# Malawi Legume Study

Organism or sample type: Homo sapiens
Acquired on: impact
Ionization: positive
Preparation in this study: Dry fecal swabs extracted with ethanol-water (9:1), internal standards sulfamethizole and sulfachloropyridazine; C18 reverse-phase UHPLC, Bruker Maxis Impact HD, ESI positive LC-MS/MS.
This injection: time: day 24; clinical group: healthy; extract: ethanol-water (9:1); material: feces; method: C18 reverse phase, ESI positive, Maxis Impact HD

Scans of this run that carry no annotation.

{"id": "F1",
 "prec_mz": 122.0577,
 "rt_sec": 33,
 "ions": {"80.981": 5, "83.970": 6, "84.952": 5, "90.948": 5, "95.049": 6, "112.009": 6, "117.956": 7, "122.057": 100}}

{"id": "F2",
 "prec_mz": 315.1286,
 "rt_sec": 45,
 "ions": {"105.037": 9, "149.061": 100, "150.063": 6, "161.980": 5, "172.106": 6, "199.073": 6, "203.130": 6, "210.985": 8, "215.015": 7, "225.026": 8, "226.048": 10, "233.848": 5, "235.953": 6, "244.941": 15, "266.129": 5, "303.982": 7, "306.981": 6, "313.180": 10}}

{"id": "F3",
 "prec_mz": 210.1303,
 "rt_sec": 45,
 "ions": {"95.084": 40, "97.991": 47, "112.039": 60, "149.064": 53, "150.105": 49, "158.013": 57, "186.969": 32, "187.979": 32, "194.042": 42, "204.023": 42, "204.981": 100, "205.042": 43}}

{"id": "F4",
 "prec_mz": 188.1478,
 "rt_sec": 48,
 "ions": {"86.098": 28, "119.975": 9, "128.109": 24, "129.957": 9, "135.946": 11, "137.989": 9, "139.033": 10, "145.136": 100, "147.147": 9, "163.947": 15, "163.996": 11, "165.073": 18, "169.159": 9, "170.092": 12, "172.090": 11, "178.035": 11, "181.956": 14, "183.019": 17}}

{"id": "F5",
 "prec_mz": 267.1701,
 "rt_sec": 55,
 "ions": {"85.026": 7, "112.087": 7, "122.036": 6, "135.041": 5, "137.060": 48, "140.986": 7, "177.012": 10, "179.077": 10, "185.101": 7, "217.038": 6, "239.785": 7, "245.032": 8, "248.935": 7, "249.275": 5, "250.148": 15, "251.148": 7, "260.915": 8, "267.172": 100}}

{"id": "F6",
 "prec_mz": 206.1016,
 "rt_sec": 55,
 "ions": {"115.051": 4, "116.971": 5, "118.062": 8, "132.080": 8, "133.086": 5, "142.068": 7, "143.074": 9, "146.061": 50, "147.062": 11, "149.067": 4, "159.031": 4, "159.093": 13, "170.059": 4, "172.022": 4, "188.073": 100, "189.073": 16, "190.076": 4}}

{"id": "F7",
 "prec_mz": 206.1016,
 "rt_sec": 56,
 "ions": {"115.057": 5, "118.064": 8, "132.083": 8, "142.065": 13, "143.073": 6, "144.083": 22, "146.061": 52, "147.062": 5, "159.090": 8, "170.060": 7, "171.074": 4, "188.072": 100, "189.070": 8, "206.105": 6}}

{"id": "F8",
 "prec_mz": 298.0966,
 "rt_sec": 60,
 "ions": {"83.090": 8, "121.068": 6, "128.025": 10, "136.062": 100, "137.050": 12, "163.041": 8, "205.052": 6, "213.973": 6, "230.026": 11, "237.029": 6, "240.972": 8, "247.079": 7, "256.203": 7, "257.030": 6, "279.232": 7, "280.006": 7, "286.989": 9, "298.096": 13}}

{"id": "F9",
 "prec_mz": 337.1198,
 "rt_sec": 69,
 "ions": {"110.980": 100, "150.000": 59, "206.976": 76, "209.105": 47, "217.073": 62, "220.027": 59, "241.958": 82, "265.023": 50, "303.828": 62, "311.962": 82, "317.004": 79, "321.185": 68, "333.187": 53, "334.065": 82, "335.149": 76}}

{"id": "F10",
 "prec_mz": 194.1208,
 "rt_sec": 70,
 "ions": {"84.961": 59, "89.058": 46, "98.983": 31, "110.061": 52, "128.985": 44, "135.045": 100, "136.102": 63, "152.925": 31, "153.953": 39, "162.106": 65, "164.978": 50, "169.042": 44, "170.959": 41, "171.959": 31, "177.003": 35, "180.016": 57, "180.979": 41, "181.802": 46}}

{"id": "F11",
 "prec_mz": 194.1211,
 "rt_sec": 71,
 "ions": {"105.050": 6, "107.024": 7, "116.108": 7, "125.962": 5, "126.969": 6, "129.990": 9, "134.924": 7, "135.046": 9, "150.089": 7, "153.031": 12, "164.987": 7, "167.070": 6, "170.976": 12, "191.011": 11, "194.120": 100}}

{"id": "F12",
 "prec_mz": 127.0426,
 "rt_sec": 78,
 "ions": {"84.042": 6, "84.961": 45, "86.052": 8, "102.965": 18, "109.025": 10, "120.985": 6, "122.015": 5, "127.039": 100}}

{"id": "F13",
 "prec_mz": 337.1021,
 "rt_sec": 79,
 "ions": {"128.034": 3, "130.064": 4, "165.040": 4, "186.031": 5, "190.884": 3, "200.996": 4, "206.121": 4, "212.033": 4, "227.058": 4, "244.943": 4, "308.886": 4, "312.141": 4, "314.882": 4, "316.897": 3, "325.872": 4, "331.221": 4, "332.207": 3, "337.106": 100}}

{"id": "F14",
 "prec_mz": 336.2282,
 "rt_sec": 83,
 "ions": {"126.972": 18, "151.867": 11, "188.176": 15, "197.923": 12, "206.086": 21, "206.117": 100, "207.061": 12, "214.923": 18, "227.058": 17, "243.107": 14, "246.855": 13, "271.044": 18, "296.081": 19, "319.196": 13, "320.984": 11, "333.143": 14, "334.123": 11, "336.228": 92}}

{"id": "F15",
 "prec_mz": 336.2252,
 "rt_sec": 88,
 "ions": {"100.079": 4, "129.140": 5, "141.131": 5, "171.151": 4, "173.047": 4, "197.020": 5, "201.020": 5, "206.117": 100, "207.118": 19, "227.982": 5, "231.991": 5, "253.928": 7, "271.181": 6, "282.029": 5, "290.948": 7, "306.970": 5, "314.097": 5, "328.915": 6}}

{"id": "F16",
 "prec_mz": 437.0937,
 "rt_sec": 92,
 "ions": {"105.036": 9, "228.052": 8, "230.042": 100, "231.048": 8, "248.061": 8, "282.027": 14, "300.044": 7, "301.013": 9, "302.973": 8, "313.007": 9, "326.893": 7, "337.170": 6, "343.174": 6, "357.227": 7, "380.027": 10, "383.116": 6, "393.984": 9, "407.456": 11}}

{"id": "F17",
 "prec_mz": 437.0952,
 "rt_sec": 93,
 "ions": {"217.127": 12, "223.944": 19, "230.044": 100, "231.047": 34, "237.978": 10, "241.963": 9, "247.137": 8, "254.037": 10, "256.063": 10, "264.020": 10, "282.032": 12, "315.040": 7, "334.061": 10, "345.044": 15, "357.022": 11, "377.966": 7, "395.941": 11, "411.983": 16}}

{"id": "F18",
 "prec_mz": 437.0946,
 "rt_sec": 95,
 "ions": {"140.072": 10, "162.055": 14, "190.059": 7, "208.057": 7, "230.044": 100, "231.044": 15, "238.039": 18, "284.018": 6, "313.375": 10, "333.976": 6, "340.213": 6, "341.038": 6, "341.396": 9, "351.022": 6, "367.952": 11, "414.974": 14, "416.047": 7, "435.231": 10}}

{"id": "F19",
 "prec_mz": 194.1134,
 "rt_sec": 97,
 "ions": {"130.011": 27, "134.012": 23, "135.044": 100, "138.025": 37, "142.017": 41, "147.027": 26, "170.033": 56, "170.971": 46, "182.078": 34, "183.041": 34, "184.010": 29, "184.039": 41}}

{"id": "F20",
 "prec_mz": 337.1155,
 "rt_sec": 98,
 "ions": {"98.031": 34, "128.107": 33, "150.155": 39, "162.053": 35, "167.097": 24, "206.117": 100, "207.059": 23, "214.019": 23, "216.024": 27, "221.039": 22, "277.194": 26, "282.028": 50, "286.036": 29, "287.116": 24, "292.880": 23, "309.135": 23, "330.931": 37, "335.353": 22}}

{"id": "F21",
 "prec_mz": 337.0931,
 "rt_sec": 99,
 "ions": {"105.033": 25, "127.945": 30, "189.181": 30, "194.791": 41, "206.118": 100, "207.122": 57, "228.054": 39, "238.035": 24, "247.110": 29, "264.028": 25, "282.040": 42, "285.938": 25, "295.193": 25, "300.043": 29, "301.970": 26, "308.102": 30, "315.932": 25, "333.025": 30}}

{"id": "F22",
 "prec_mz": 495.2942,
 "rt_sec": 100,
 "ions": {"98.097": 11, "99.042": 11, "112.112": 17, "229.069": 11, "254.090": 10, "283.153": 11, "293.167": 11, "358.051": 10, "380.807": 10, "397.123": 11, "412.036": 10, "430.336": 12, "432.375": 10, "452.216": 10, "463.451": 14, "466.268": 10, "470.868": 10, "495.300": 100}}

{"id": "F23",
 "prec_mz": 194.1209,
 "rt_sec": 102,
 "ions": {"89.056": 7, "135.041": 21, "136.045": 6, "145.026": 10, "164.982": 7, "170.972": 7, "194.119": 100}}

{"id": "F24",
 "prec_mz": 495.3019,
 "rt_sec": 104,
 "ions": {"151.013": 8, "231.119": 7, "240.116": 8, "267.097": 9, "314.211": 9, "366.098": 7, "381.204": 8, "393.008": 9, "394.666": 12, "405.013": 7, "428.890": 8, "431.098": 10, "437.778": 10, "455.236": 8, "472.955": 8, "477.283": 8, "493.289": 11, "495.296": 100}}

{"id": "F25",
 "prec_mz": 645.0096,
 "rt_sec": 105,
 "ions": {"152.060": 42, "213.134": 68, "366.917": 60, "378.856": 46, "448.839": 44, "456.852": 42, "476.479": 100, "487.085": 42, "500.929": 58, "522.390": 52, "522.771": 44, "530.045": 44, "534.987": 80, "549.290": 48, "561.120": 44, "585.511": 60, "623.690": 44, "645.008": 50}}

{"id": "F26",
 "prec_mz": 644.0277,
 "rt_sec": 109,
 "ions": {"157.015": 51, "357.958": 60, "362.365": 55, "444.371": 60, "459.158": 55, "463.532": 62, "475.382": 68, "504.569": 64, "510.362": 57, "538.646": 68, "564.341": 100, "568.528": 55, "574.436": 57, "576.860": 57, "597.834": 53, "606.146": 53, "624.171": 62, "640.495": 57}}

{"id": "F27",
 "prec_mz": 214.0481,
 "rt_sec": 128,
 "ions": {"84.960": 7, "100.021": 10, "125.984": 4, "128.963": 5, "143.994": 5, "162.005": 5, "175.024": 4, "177.017": 7, "185.002": 6, "214.047": 100}}

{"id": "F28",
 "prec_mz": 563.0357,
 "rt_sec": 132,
 "ions": {"162.108": 9, "175.984": 11, "236.179": 7, "271.027": 11, "285.054": 7, "293.015": 100, "294.016": 18, "295.006": 20, "345.004": 17, "387.048": 7, "453.057": 7, "456.891": 7, "486.913": 8, "502.880": 7, "508.459": 8, "532.940": 7, "542.195": 8, "561.235": 7}}

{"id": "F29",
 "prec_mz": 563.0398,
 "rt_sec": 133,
 "ions": {"156.012": 6, "236.994": 4, "271.032": 8, "292.919": 5, "293.015": 100, "294.017": 29, "295.014": 15, "295.117": 7, "311.025": 15, "344.999": 6, "363.013": 4, "364.015": 5, "365.003": 5, "421.188": 5, "443.520": 5, "493.442": 5, "494.536": 4, "502.491": 4}}

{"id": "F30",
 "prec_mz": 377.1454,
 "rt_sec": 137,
 "ions": {"130.084": 4, "172.092": 3, "195.132": 4, "206.103": 4, "216.080": 6, "217.083": 3, "226.989": 4, "240.980": 4, "243.089": 23, "305.132": 4, "306.801": 5, "310.992": 4, "315.133": 4, "331.214": 9, "350.226": 5, "359.145": 4, "375.079": 4, "377.145": 100}}

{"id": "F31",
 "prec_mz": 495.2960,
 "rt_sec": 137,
 "ions": {"155.124": 7, "182.065": 7, "205.137": 8, "225.091": 17, "226.093": 8, "232.936": 6, "285.106": 6, "296.126": 5, "299.101": 9, "303.114": 5, "373.135": 5, "389.066": 5, "421.214": 7, "437.515": 6, "446.125": 6, "466.270": 20, "467.284": 11, "495.296": 100}}

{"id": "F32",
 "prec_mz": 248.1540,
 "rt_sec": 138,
 "ions": {"107.048": 12, "129.138": 9, "155.118": 42, "156.128": 8, "167.021": 7, "184.052": 8, "198.052": 9, "201.067": 7, "212.195": 8, "217.056": 18, "218.136": 8, "219.014": 11, "225.090": 62, "226.062": 30, "226.100": 8, "229.205": 22, "239.106": 9, "248.153": 100}}

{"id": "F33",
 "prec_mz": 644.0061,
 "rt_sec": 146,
 "ions": {"137.056": 8, "189.045": 13, "291.841": 12, "312.987": 8, "317.070": 13, "323.159": 9, "332.074": 10, "343.135": 8, "360.900": 9, "364.346": 12, "374.930": 9, "404.449": 9, "424.055": 11, "539.890": 8, "556.873": 10, "622.032": 8, "642.298": 11, "644.014": 100}}

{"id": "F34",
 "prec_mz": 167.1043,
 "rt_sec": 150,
 "ions": {"84.961": 100, "102.971": 43, "120.084": 7, "120.974": 7, "121.078": 7, "125.990": 23, "127.982": 6, "130.055": 7, "131.087": 6, "133.032": 8, "135.042": 7, "143.011": 6, "144.005": 27, "146.992": 7, "155.025": 6, "162.007": 12, "163.028": 7, "167.104": 25}}

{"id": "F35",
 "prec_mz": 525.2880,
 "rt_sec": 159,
 "ions": {"97.068": 9, "156.008": 10, "206.105": 9, "214.113": 10, "230.005": 13, "272.102": 10, "299.010": 8, "326.978": 8, "332.764": 8, "353.076": 13, "373.030": 13, "416.992": 11, "482.029": 10, "482.867": 12, "509.252": 10, "522.336": 11, "523.171": 11, "525.285": 100}}

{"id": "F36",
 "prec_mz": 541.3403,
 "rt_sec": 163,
 "ions": {"100.076": 10, "121.067": 5, "127.039": 6, "137.108": 6, "165.091": 6, "171.147": 8, "206.116": 26, "229.998": 7, "292.815": 6, "331.237": 6, "350.116": 5, "368.863": 7, "375.279": 6, "422.429": 5, "515.418": 6, "539.246": 5, "539.514": 5, "541.337": 100}}

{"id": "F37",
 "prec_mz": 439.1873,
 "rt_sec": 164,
 "ions": {"124.080": 13, "201.059": 23, "256.064": 18, "263.060": 11, "277.094": 18, "291.064": 12, "323.091": 22, "337.199": 10, "347.012": 10, "361.036": 10, "362.855": 11, "380.678": 10, "413.686": 10, "415.500": 10, "418.697": 10, "423.161": 10, "437.218": 15, "439.183": 100}}

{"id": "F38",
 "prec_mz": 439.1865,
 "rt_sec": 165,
 "ions": {"119.049": 6, "142.021": 6, "149.061": 13, "189.061": 8, "201.053": 19, "256.060": 16, "265.935": 7, "282.093": 10, "296.187": 6, "315.145": 6, "323.098": 32, "372.927": 9, "384.181": 7, "394.158": 7, "422.160": 21, "424.993": 6, "434.157": 7, "439.185": 100}}

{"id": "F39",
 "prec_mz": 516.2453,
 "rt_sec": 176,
 "ions": {"79.044": 7, "151.121": 8, "156.077": 19, "215.139": 8, "251.042": 8, "259.124": 20, "260.130": 29, "261.097": 7, "261.134": 11, "290.111": 7, "344.853": 7, "371.113": 7, "386.221": 8, "392.172": 21, "393.748": 7, "395.144": 8, "448.042": 9, "516.245": 100}}

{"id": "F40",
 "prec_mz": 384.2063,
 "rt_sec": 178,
 "ions": {"97.051": 9, "150.054": 9, "186.111": 8, "187.100": 17, "201.112": 20, "259.128": 9, "260.128": 82, "261.134": 21, "283.076": 10, "294.882": 12, "295.011": 8, "302.795": 11, "303.173": 10, "331.212": 21, "350.905": 10, "362.724": 11, "366.822": 10, "384.205": 100}}

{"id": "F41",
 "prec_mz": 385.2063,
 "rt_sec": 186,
 "ions": {"127.119": 8, "134.091": 8, "149.094": 8, "168.048": 12, "172.086": 12, "198.033": 8, "217.104": 12, "258.919": 10, "259.130": 17, "260.130": 100, "261.133": 17, "277.930": 8, "289.109": 8, "322.100": 9, "338.651": 9, "362.448": 9, "377.188": 8, "382.966": 10}}

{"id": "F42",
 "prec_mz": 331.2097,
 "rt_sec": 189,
 "ions": {"143.122": 8, "149.062": 14, "161.132": 7, "181.016": 9, "192.950": 8, "193.005": 8, "193.158": 8, "200.023": 9, "222.049": 12, "227.957": 7, "228.913": 8, "231.056": 13, "254.095": 7, "310.340": 9, "312.723": 8, "328.106": 9, "329.186": 9, "331.211": 100}}

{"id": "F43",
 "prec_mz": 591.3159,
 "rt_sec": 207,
 "ions": {"168.045": 11, "174.128": 10, "206.118": 11, "225.114": 11, "226.866": 11, "227.961": 11, "276.038": 11, "292.006": 11, "343.171": 81, "344.168": 13, "466.233": 22, "477.440": 11, "500.737": 11, "505.968": 12, "541.034": 12, "588.341": 12, "589.325": 14, "591.318": 100}}

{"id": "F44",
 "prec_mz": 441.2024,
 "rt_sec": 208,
 "ions": {"117.030": 12, "126.093": 10, "129.100": 11, "145.029": 19, "146.033": 14, "177.009": 9, "177.054": 100, "186.877": 12, "211.126": 17, "234.077": 10, "265.153": 48, "267.032": 10, "285.954": 12, "292.109": 12, "347.124": 11, "437.037": 10, "438.752": 9, "441.202": 30}}

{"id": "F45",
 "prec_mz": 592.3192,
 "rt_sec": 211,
 "ions": {"180.105": 14, "223.042": 13, "237.055": 10, "268.097": 8, "286.099": 8, "343.170": 100, "344.131": 19, "344.167": 31, "345.161": 8, "346.229": 8, "376.990": 9, "426.016": 8, "434.495": 10, "447.229": 12, "468.263": 8, "548.255": 8, "589.296": 13, "592.326": 18}}

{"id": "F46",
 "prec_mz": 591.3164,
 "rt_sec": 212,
 "ions": {"269.125": 6, "343.166": 100, "344.168": 13, "406.383": 4, "467.240": 6, "591.316": 54}}

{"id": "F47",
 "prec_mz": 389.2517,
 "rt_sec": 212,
 "ions": {"97.062": 8, "152.977": 8, "166.090": 8, "174.063": 8, "202.172": 7, "219.138": 9, "265.015": 17, "272.993": 9, "275.075": 7, "280.072": 8, "323.833": 11, "325.979": 11, "343.011": 7, "352.977": 8, "361.991": 7, "374.200": 8, "387.073": 11, "389.253": 100}}

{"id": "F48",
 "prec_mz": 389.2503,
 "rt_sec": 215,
 "ions": {"148.069": 8, "172.124": 9, "200.897": 9, "208.104": 8, "213.143": 8, "219.976": 11, "230.123": 9, "265.013": 9, "298.072": 11, "319.300": 8, "338.126": 12, "339.163": 11, "343.172": 11, "366.060": 9, "375.061": 11, "382.750": 12, "387.239": 23, "389.254": 100}}

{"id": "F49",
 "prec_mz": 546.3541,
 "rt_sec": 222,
 "ions": {"156.083": 17, "177.011": 12, "186.053": 11, "209.079": 11, "237.142": 9, "321.241": 9, "326.092": 11, "361.230": 10, "408.934": 10, "413.022": 10, "438.515": 9, "454.472": 10, "478.558": 10, "511.337": 17, "524.779": 11, "528.342": 21, "529.345": 21, "546.353": 100}}

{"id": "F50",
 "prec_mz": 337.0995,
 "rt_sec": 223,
 "ions": {"110.064": 94, "124.079": 89, "180.022": 75, "222.128": 86, "250.064": 75, "255.102": 100, "275.117": 72, "277.041": 89, "279.133": 83, "295.165": 81, "297.043": 75, "301.963": 69, "304.075": 97, "321.159": 72, "331.088": 78, "331.210": 78, "334.046": 81, "335.158": 78}}

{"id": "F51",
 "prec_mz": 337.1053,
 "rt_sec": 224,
 "ions": {"80.943": 4, "81.067": 3, "123.042": 4, "125.086": 5, "181.100": 4, "228.010": 5, "229.127": 4, "234.173": 6, "236.099": 4, "241.992": 6, "242.960": 4, "244.977": 4, "285.171": 4, "288.898": 4, "314.215": 3, "318.127": 7, "324.140": 15, "337.106": 100}}

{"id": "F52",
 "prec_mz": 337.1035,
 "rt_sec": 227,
 "ions": {"103.094": 4, "123.081": 4, "166.034": 5, "185.101": 6, "235.156": 5, "251.063": 4, "262.965": 5, "273.107": 4, "273.303": 5, "278.128": 4, "279.163": 4, "284.074": 4, "288.037": 4, "289.124": 4, "310.111": 7, "321.940": 5, "324.143": 11, "337.105": 100}}

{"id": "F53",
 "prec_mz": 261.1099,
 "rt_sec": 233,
 "ions": {"179.000": 7, "187.155": 7, "200.235": 7, "200.956": 7, "211.982": 7, "215.013": 7, "216.114": 6, "229.013": 10, "230.170": 7, "231.244": 6, "232.092": 6, "234.044": 6, "239.001": 6, "242.083": 8, "243.124": 5, "247.120": 9, "249.097": 6, "261.112": 100}}

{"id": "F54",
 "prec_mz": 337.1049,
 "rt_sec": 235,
 "ions": {"84.958": 4, "154.907": 3, "166.161": 6, "183.096": 3, "211.988": 3, "213.123": 5, "225.055": 3, "233.939": 3, "262.887": 4, "273.121": 4, "285.686": 4, "296.160": 3, "317.132": 4, "324.132": 3, "331.137": 4, "331.212": 10, "335.214": 3, "337.106": 100}}

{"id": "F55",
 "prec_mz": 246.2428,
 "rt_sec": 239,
 "ions": {"88.073": 3, "102.090": 3, "106.088": 3, "127.037": 3, "133.115": 3, "167.031": 3, "187.080": 3, "187.146": 2, "191.021": 3, "206.001": 2, "224.047": 4, "224.125": 3, "228.167": 3, "228.234": 13, "229.201": 3, "229.243": 3, "242.142": 4, "246.243": 100}}

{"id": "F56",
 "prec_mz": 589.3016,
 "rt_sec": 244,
 "ions": {"299.134": 7, "301.165": 6, "333.181": 21, "343.166": 60, "344.169": 20, "346.190": 29, "347.198": 10, "348.206": 12, "349.216": 7, "372.172": 8, "406.207": 11, "421.217": 9, "464.219": 49, "465.227": 37, "466.231": 21, "486.581": 11, "587.294": 7, "589.305": 100}}

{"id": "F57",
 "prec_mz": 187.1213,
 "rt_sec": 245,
 "ions": {"84.961": 19, "91.957": 7, "102.969": 7, "114.025": 9, "116.003": 16, "119.951": 9, "134.999": 6, "136.946": 7, "147.970": 7, "153.956": 6, "156.058": 6, "162.044": 6, "164.117": 10, "165.081": 15, "172.099": 7, "180.993": 8, "181.953": 22, "187.124": 100}}

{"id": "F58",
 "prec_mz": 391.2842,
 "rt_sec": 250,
 "ions": {"119.085": 6, "131.084": 6, "145.099": 9, "147.119": 10, "159.121": 7, "175.150": 6, "209.138": 6, "213.168": 5, "245.157": 9, "247.170": 25, "319.244": 7, "337.256": 13, "355.264": 100, "356.265": 30, "357.270": 7, "373.277": 44, "374.277": 12, "391.290": 15}}

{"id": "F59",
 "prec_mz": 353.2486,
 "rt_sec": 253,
 "ions": {"105.069": 31, "119.086": 29, "128.063": 36, "131.085": 42, "135.119": 37, "145.102": 51, "169.102": 40, "171.119": 53, "175.148": 42, "183.118": 43, "211.150": 30, "235.159": 51, "241.194": 35, "245.156": 35, "297.191": 37, "315.182": 29, "335.240": 51, "353.243": 100}}

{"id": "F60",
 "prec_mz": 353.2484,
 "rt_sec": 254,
 "ions": {"119.085": 18, "145.103": 25, "157.099": 24, "159.119": 16, "171.116": 13, "193.099": 22, "209.129": 17, "225.161": 17, "235.149": 21, "245.153": 30, "246.155": 16, "249.162": 17, "253.161": 29, "271.173": 32, "285.184": 14, "330.006": 14, "351.185": 17, "353.253": 100}}

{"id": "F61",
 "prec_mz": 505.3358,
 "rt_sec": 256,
 "ions": {"209.118": 4, "232.932": 4, "243.956": 4, "316.790": 3, "329.003": 4, "374.210": 3, "382.061": 4, "385.251": 3, "404.127": 4, "423.093": 3, "435.052": 3, "452.904": 3, "465.537": 3, "468.015": 3, "473.516": 3, "480.964": 4, "492.973": 4, "505.335": 100}}

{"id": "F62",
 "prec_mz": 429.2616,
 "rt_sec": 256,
 "ions": {"85.037": 11, "140.838": 8, "174.140": 7, "248.113": 7, "266.849": 8, "282.203": 8, "340.368": 7, "357.232": 11, "358.834": 12, "363.033": 7, "371.259": 8, "375.240": 8, "380.441": 9, "381.862": 9, "412.504": 9, "415.336": 13, "427.279": 9, "429.260": 100}}

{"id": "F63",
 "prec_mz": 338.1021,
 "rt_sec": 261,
 "ions": {"102.969": 31, "137.037": 40, "166.087": 100, "183.032": 33, "204.987": 63, "230.053": 32, "281.114": 35, "281.208": 32, "281.950": 43, "300.140": 35, "302.987": 59, "304.952": 56, "313.015": 33, "315.668": 33, "315.911": 45, "325.108": 33, "331.208": 39, "333.034": 43}}

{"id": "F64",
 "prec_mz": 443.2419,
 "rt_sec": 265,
 "ions": {"85.048": 11, "161.126": 11, "189.061": 11, "201.968": 10, "217.112": 10, "233.131": 14, "249.126": 16, "273.096": 11, "277.121": 11, "285.158": 10, "297.014": 14, "363.231": 11, "380.211": 12, "389.212": 13, "406.478": 11, "407.215": 17, "425.236": 20, "443.243": 100}}

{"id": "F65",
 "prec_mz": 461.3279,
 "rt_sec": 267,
 "ions": {"140.071": 6, "193.963": 7, "221.135": 7, "230.144": 14, "233.944": 6, "241.053": 6, "321.056": 8, "364.681": 8, "386.359": 7, "416.954": 7, "419.236": 6, "423.482": 8, "429.436": 7, "432.674": 8, "441.220": 6, "446.320": 7, "449.812": 7, "461.325": 100}}

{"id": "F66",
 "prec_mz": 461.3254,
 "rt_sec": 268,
 "ions": {"105.075": 9, "129.073": 10, "137.026": 10, "179.980": 8, "198.122": 9, "221.106": 8, "269.161": 8, "280.174": 10, "357.829": 9, "381.903": 9, "390.842": 8, "409.278": 19, "417.032": 13, "418.013": 8, "430.921": 9, "450.874": 10, "459.321": 11, "461.327": 100}}

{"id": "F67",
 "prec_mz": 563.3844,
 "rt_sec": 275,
 "ions": {"119.089": 53, "144.109": 65, "193.927": 56, "200.987": 60, "212.966": 76, "248.923": 56, "330.121": 56, "383.986": 56, "404.106": 51, "418.067": 60, "447.242": 100, "465.255": 84, "483.190": 56, "499.076": 56, "534.312": 60, "547.111": 58, "549.017": 56, "561.275": 96}}

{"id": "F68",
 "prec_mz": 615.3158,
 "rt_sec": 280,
 "ions": {"190.085": 7, "202.084": 46, "217.986": 7, "269.004": 8, "313.154": 46, "325.152": 30, "326.138": 9, "342.997": 7, "349.177": 8, "357.271": 16, "365.099": 8, "395.225": 8, "413.235": 15, "432.253": 9, "511.201": 17, "573.277": 9, "602.794": 8, "615.315": 100}}

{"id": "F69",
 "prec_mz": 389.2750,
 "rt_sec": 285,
 "ions": {"95.084": 20, "171.117": 8, "175.153": 11, "189.042": 9, "240.926": 8, "294.101": 9, "294.904": 9, "296.177": 9, "298.032": 10, "308.921": 9, "330.071": 9, "347.987": 8, "355.267": 51, "371.261": 29, "373.279": 9, "374.271": 9, "387.249": 12, "389.270": 100}}

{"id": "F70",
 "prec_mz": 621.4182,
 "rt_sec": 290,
 "ions": {"243.944": 8, "245.936": 14, "248.922": 6, "267.943": 7, "269.938": 14, "274.937": 8, "287.953": 11, "290.930": 10, "309.958": 7, "331.958": 8, "393.972": 14, "413.977": 9, "455.995": 9, "475.986": 7, "540.010": 34, "541.012": 9, "558.018": 8, "621.420": 100}}

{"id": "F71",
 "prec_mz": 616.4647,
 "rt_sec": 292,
 "ions": {"154.934": 44, "183.954": 41, "241.944": 44, "243.943": 57, "245.934": 43, "273.173": 39, "333.950": 52, "375.877": 52, "395.962": 52, "413.235": 100, "458.929": 52, "511.206": 48, "540.005": 77, "552.942": 41, "558.060": 41, "564.016": 40, "573.170": 59, "575.316": 45}}

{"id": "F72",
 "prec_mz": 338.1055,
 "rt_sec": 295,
 "ions": {"99.986": 67, "166.087": 78, "167.027": 83, "203.035": 100, "219.057": 72, "219.869": 69, "232.145": 78, "233.085": 72, "263.096": 89, "267.170": 89, "280.140": 67, "288.147": 89, "294.006": 78, "295.048": 69, "296.996": 75, "313.206": 94, "328.142": 75, "331.164": 78}}

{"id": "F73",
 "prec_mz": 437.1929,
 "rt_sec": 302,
 "ions": {"121.099": 6, "134.097": 5, "160.077": 8, "185.026": 9, "218.131": 6, "229.998": 6, "310.863": 5, "335.650": 8, "336.908": 6, "339.224": 5, "339.690": 7, "348.653": 6, "362.007": 7, "364.390": 6, "374.906": 5, "391.144": 5, "410.264": 7, "437.193": 100}}

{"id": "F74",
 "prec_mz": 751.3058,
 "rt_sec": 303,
 "ions": {"189.118": 12, "245.055": 9, "261.095": 9, "294.988": 10, "325.667": 10, "335.183": 18, "373.153": 11, "377.308": 12, "386.183": 11, "437.192": 100, "438.204": 37, "439.203": 14, "487.205": 12, "601.240": 11, "640.992": 11, "669.025": 10, "686.867": 11, "729.020": 13}}
